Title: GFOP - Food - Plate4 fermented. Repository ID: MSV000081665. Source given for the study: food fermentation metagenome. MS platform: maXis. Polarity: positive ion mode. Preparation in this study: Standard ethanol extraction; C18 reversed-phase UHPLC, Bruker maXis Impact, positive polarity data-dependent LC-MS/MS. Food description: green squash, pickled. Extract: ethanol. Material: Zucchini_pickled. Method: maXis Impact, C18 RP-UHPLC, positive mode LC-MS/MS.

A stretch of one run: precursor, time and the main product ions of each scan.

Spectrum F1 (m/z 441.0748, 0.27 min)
80.9483,0.61
82.9448,0.21
116.9929,0.08
135.0026,0.24
140.9044,0.02
154.9706,0.02
158.9630,0.11
164.9297,0.04
177.0000,0.02
191.0386,0.02
195.0134,0.02
199.9918,0.05
200.9744,0.80
201.9782,0.03
202.9814,0.02
203.0523,1.00
204.0545,0.05
205.0652,0.08
207.0123,0.03
218.9878,0.02
225.0335,0.23
257.9490,0.02
258.9339,0.27
259.9398,0.02
260.9312,0.09
261.0107,0.26
261.0575,0.06
263.0089,0.09

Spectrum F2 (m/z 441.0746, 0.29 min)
80.9481,0.65
82.9453,0.21
104.9906,0.01
116.9919,0.05
135.0031,0.16
158.9642,0.08
164.9289,0.02
165.0022,0.02
177.0002,0.01
195.0054,0.01
199.9913,0.03
200.0409,0.01
200.9739,0.42
201.9795,0.01
203.0516,1.00
204.0558,0.08
205.0669,0.06
224.9962,0.01
225.0333,0.15
226.0418,0.01
257.9477,0.01
258.8996,0.01
258.9333,0.13
260.9309,0.06
261.0096,0.24
261.0626,0.02
262.0118,0.01
263.0074,0.09

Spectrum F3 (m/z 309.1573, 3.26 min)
119.0491,0.05
129.0253,0.61
129.1042,0.04
146.0393,0.04
147.0439,0.13
151.0389,0.41
164.0507,0.03
173.0530,0.36
174.0544,0.03
175.0391,0.29
176.0442,0.04
177.0533,0.03
181.0460,0.05
181.0806,0.03
203.0328,0.02
203.0892,0.04
207.0649,0.36
214.0269,0.03
225.0746,0.06
231.0661,0.04
236.0668,0.03
250.0845,0.07
251.0916,1.00
252.0938,0.17
259.0247,0.03
274.0472,0.08
275.0551,0.06
275.0887,0.08

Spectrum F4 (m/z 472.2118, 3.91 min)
86.0964,0.02
94.0661,0.02
107.0489,1.00
108.0529,0.07
110.0707,0.03
129.1001,0.02
136.0754,0.05
147.0427,0.03
154.0611,0.03
154.0866,0.28
155.0905,0.05
258.1059,0.04
260.1279,0.46
261.1334,0.06
272.1307,0.04
364.1583,0.07
365.1565,0.02
366.1700,0.25
367.1735,0.08

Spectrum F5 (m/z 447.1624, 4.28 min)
89.0608,0.03
142.1221,0.05
177.1095,0.05
313.1483,0.03
333.0802,0.43
334.0832,0.07
335.0979,0.03
445.2047,1.00

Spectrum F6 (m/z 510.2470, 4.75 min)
111.0427,0.11
125.0597,0.04
135.1179,0.05
137.0594,0.74
137.0958,0.04
138.0615,0.08
147.1143,0.04
149.0901,0.03
161.0956,0.04
163.1121,0.07
165.0894,0.04
193.1227,0.04
203.1791,0.12
213.1638,0.05
221.1889,0.05
231.1747,0.14
232.1755,0.03
249.1860,0.36
250.1888,0.05
277.1136,0.04
277.1798,1.00
278.1815,0.19
279.1858,0.04
295.1924,0.06
320.2225,0.08
351.2174,0.43
352.2247,0.05
369.2297,0.20

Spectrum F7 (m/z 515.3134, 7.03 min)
86.0968,0.04
104.1068,0.39
105.1105,0.03
146.9815,0.13
176.9940,0.01
180.9592,0.01
184.0707,0.05
198.9682,0.02
212.0504,0.02
216.9759,0.02
240.0967,0.02
313.2735,0.24
314.2748,0.03
334.9608,0.01
359.1874,0.02
415.2230,0.03
419.2608,0.01
437.1973,0.02
449.1989,0.02
459.2475,1.00
460.2529,0.14
461.2538,0.01
478.2607,0.02
478.3272,0.09
479.3303,0.02
485.7806,0.03
486.2784,0.02
515.3148,0.06

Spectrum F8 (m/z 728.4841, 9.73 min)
99.0792,0.04
117.0883,0.04
728.4876,1.00

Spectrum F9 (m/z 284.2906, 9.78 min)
83.0857,0.04
84.0783,0.07
98.0945,0.03
115.9620,0.05
118.9673,0.02
133.9722,0.03
135.0410,0.03
143.0480,0.03
201.0484,0.07
210.8809,0.04
228.8909,0.04
233.8945,0.04
240.2656,0.03
266.2816,0.13
284.2903,1.00

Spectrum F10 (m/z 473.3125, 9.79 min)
147.1177,0.01
249.0647,0.24
250.0676,0.05
305.1264,0.50
306.1277,0.08
307.1303,0.01
361.0989,0.02
361.1878,1.00
362.1914,0.23
363.1858,0.03
417.2489,0.19
418.2558,0.07
473.3134,0.03

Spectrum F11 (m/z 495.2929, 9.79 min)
184.0718,0.02
495.2939,1.00

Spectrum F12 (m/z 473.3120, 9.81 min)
249.0595,0.20
305.1259,0.62
306.1317,0.11
361.1877,1.00
362.1909,0.31
417.2471,0.17
418.2485,0.05

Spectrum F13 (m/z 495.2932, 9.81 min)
494.5594,1.00
495.2927,0.30
495.5619,0.22

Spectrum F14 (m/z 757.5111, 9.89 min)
117.0901,0.05
157.1178,0.05
175.1314,0.07
184.0699,0.64
563.3682,0.06
757.5087,1.00

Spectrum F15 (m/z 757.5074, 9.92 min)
117.0878,0.03
184.0703,0.38
185.0750,0.04
389.2428,0.03
447.2817,0.04
448.2652,0.03
563.3680,0.06
738.4861,0.02
757.5096,1.00

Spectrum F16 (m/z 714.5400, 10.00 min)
133.0977,0.01
147.1127,0.01
233.2234,0.06
234.2272,0.01
245.2233,0.04
250.2489,0.11
251.2522,0.03
254.2402,0.02
262.2490,1.00
263.2516,0.19
264.2616,0.01
272.2550,0.05
273.2607,0.02
280.2599,0.13
281.2632,0.03
338.3030,0.01
504.4688,0.07
505.4716,0.02
516.4697,0.25
517.4297,0.01
517.4742,0.09
518.4810,0.06
519.4889,0.02
534.4788,0.20
535.4825,0.08
536.4845,0.01
696.5334,0.06
697.5389,0.03

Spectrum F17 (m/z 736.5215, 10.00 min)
184.0710,0.17
185.0725,0.03
732.8049,0.05
733.1328,0.05
733.4763,0.02
734.5536,0.02
736.5244,1.00

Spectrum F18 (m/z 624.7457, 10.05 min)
331.9505,0.02
393.9652,0.02
413.9683,0.01
415.9679,0.01
455.9793,0.02
475.9858,0.02
477.9811,0.04
539.9982,0.11
541.0042,0.01
558.0085,0.04
622.0195,1.00
623.0226,0.16
624.7370,0.02

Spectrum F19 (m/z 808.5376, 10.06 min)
117.0888,0.04
146.9789,0.04
203.0477,0.05
389.2432,0.05
621.4059,0.04
808.5409,1.00

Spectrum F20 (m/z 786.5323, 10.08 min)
99.0793,0.03
117.0888,0.04
175.1285,0.03
184.0692,0.51
185.0726,0.05
186.1253,0.03
389.2523,0.03
447.2841,0.03
505.3291,0.04
603.5290,0.05
605.5386,0.04
786.5279,1.00

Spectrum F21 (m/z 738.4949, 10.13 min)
121.0953,0.03
147.1103,0.05
184.0710,0.12
261.2197,0.06
304.2592,0.03
337.2724,0.05
474.3720,0.04
597.4772,1.00
598.4810,0.41
599.4889,0.05
688.1144,0.04
736.7986,0.04

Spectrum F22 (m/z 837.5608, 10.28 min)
203.0520,0.04
284.8173,0.04
389.2412,0.06
505.3237,0.05
563.3634,0.06
621.4030,0.05
785.8593,0.05
837.5573,1.00

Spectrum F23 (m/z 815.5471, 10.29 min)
117.0876,0.05
175.1279,0.03
184.0693,0.02
371.2329,0.02
447.2837,0.02
505.3323,0.02
563.3669,0.05
679.4504,0.03
815.5435,1.00

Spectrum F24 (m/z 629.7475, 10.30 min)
133.0826,0.07
190.8971,0.08
629.7432,1.00

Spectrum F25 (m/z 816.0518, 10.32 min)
117.0892,0.02
175.1293,0.02
184.0739,0.02
389.2438,0.01
447.2880,0.03
505.3252,0.02
563.3776,0.03
621.4034,0.03
679.4456,0.02
737.4774,0.01
814.5399,0.04
816.0486,1.00

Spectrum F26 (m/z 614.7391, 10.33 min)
447.2891,0.06
614.7347,1.00

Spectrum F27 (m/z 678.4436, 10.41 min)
133.0819,0.05
175.1287,0.07
678.4426,1.00

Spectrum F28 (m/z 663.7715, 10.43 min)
80.9485,0.04
117.0873,0.04
203.0488,0.04
284.8081,0.07
421.2393,0.04
663.7669,1.00

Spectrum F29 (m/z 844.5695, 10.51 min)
117.0882,0.03
175.1294,0.04
186.1228,0.03
233.1754,0.02
284.8205,0.02
331.2024,0.03
389.2503,0.02
447.2849,0.02
505.3272,0.02
621.4062,0.03
679.4471,0.03
737.4840,0.02
795.5266,0.02
842.6855,0.02
844.5679,1.00

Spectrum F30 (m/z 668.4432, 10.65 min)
108.0845,0.09
284.8131,0.10
389.2444,0.06
622.0185,0.09
668.4373,1.00

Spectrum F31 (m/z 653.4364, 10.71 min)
108.0859,0.04
190.8959,0.04
653.4296,1.00

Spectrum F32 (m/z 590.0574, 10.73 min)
203.0931,0.06
447.2877,0.06
587.5356,0.10
590.0548,1.00

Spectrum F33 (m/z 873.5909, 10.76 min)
117.0914,0.02
162.9015,0.02
186.1223,0.04
190.8991,0.05
203.0499,0.02
208.9073,0.02
244.1549,0.02
389.2430,0.02
447.2866,0.02
505.3277,0.02
563.3669,0.02
564.3789,0.02
621.3775,0.02
621.4069,0.03
679.4383,0.04
680.4454,0.02
703.5731,0.03
737.4949,0.02
873.5900,1.00

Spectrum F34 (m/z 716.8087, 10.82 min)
115.0727,0.07
133.0832,0.11
203.0460,0.07
380.2367,0.07
716.8027,1.00

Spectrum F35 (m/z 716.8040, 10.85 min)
190.8965,0.09
203.0505,0.08
389.2475,0.09
447.2876,0.07
716.8004,1.00

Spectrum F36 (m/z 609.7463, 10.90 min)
203.0458,1.00

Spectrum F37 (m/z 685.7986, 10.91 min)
190.9006,1.00
439.2743,0.35
683.1029,0.46
683.4243,0.62

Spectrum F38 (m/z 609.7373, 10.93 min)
447.2839,0.04
609.7342,1.00

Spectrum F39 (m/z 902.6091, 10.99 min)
117.0873,0.02
175.1302,0.03
389.2459,0.02
447.2877,0.02
448.2878,0.02
505.3241,0.02
563.3609,0.02
621.4025,0.04
680.4611,0.02
902.6044,1.00

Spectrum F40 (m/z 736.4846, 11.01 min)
133.0822,0.05
175.1266,0.05
203.0573,0.06
599.4826,0.06
736.4781,1.00

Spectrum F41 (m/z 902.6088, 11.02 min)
157.1197,0.03
175.1266,0.03
190.8990,0.04
284.8133,0.02
505.3246,0.03
621.4116,0.03
902.6059,1.00

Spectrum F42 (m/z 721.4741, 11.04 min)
99.0793,0.06
190.9022,0.07
203.0479,0.09
718.8063,0.06
721.4731,1.00

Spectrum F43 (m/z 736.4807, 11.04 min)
190.9016,0.05
409.2600,0.06
599.4929,0.07
736.4795,1.00

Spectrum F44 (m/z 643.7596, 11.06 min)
138.9045,0.05
157.0996,0.05
175.1277,0.05
640.3676,0.04
643.7569,1.00

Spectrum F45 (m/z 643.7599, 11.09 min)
190.8975,0.04
505.3255,0.03
525.3456,0.03
640.4006,0.04
643.7561,1.00

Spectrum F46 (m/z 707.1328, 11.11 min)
190.8974,0.03
203.0484,0.13
381.2294,0.03
447.2770,0.03
653.4338,0.02
705.4665,0.03
707.1279,1.00

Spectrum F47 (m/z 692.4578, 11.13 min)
184.8869,0.04
190.8968,0.21
203.0401,0.04
208.9098,0.04
692.4545,1.00

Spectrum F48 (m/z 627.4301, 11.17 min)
157.1003,0.21
190.8960,0.32
351.2186,0.23
380.2368,0.32
389.2451,0.21
438.2766,0.23
467.2974,0.23
505.3247,0.27
563.3592,0.24
621.4169,0.21
624.0197,1.00
624.4036,0.43
624.7406,0.26
625.3982,0.24

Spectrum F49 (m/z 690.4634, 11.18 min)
99.0804,0.18
108.0795,0.18
190.8958,1.00
389.2422,0.18
447.2923,0.17
505.3217,0.16
637.3920,0.18

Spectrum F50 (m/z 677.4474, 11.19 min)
134.9996,0.05
157.1203,0.03
203.0492,0.04
284.8050,0.04
674.9272,0.04
675.1898,0.04
677.4417,1.00

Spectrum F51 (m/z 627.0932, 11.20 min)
157.0972,0.14
190.8976,0.29
351.2105,0.16
380.2322,0.18
389.2326,0.15
438.2749,0.34
447.2866,0.24
467.2991,0.16
621.4090,0.28
623.0157,0.16
624.0224,1.00
624.0721,0.38
624.3499,0.14
624.4044,0.18
624.7502,0.26
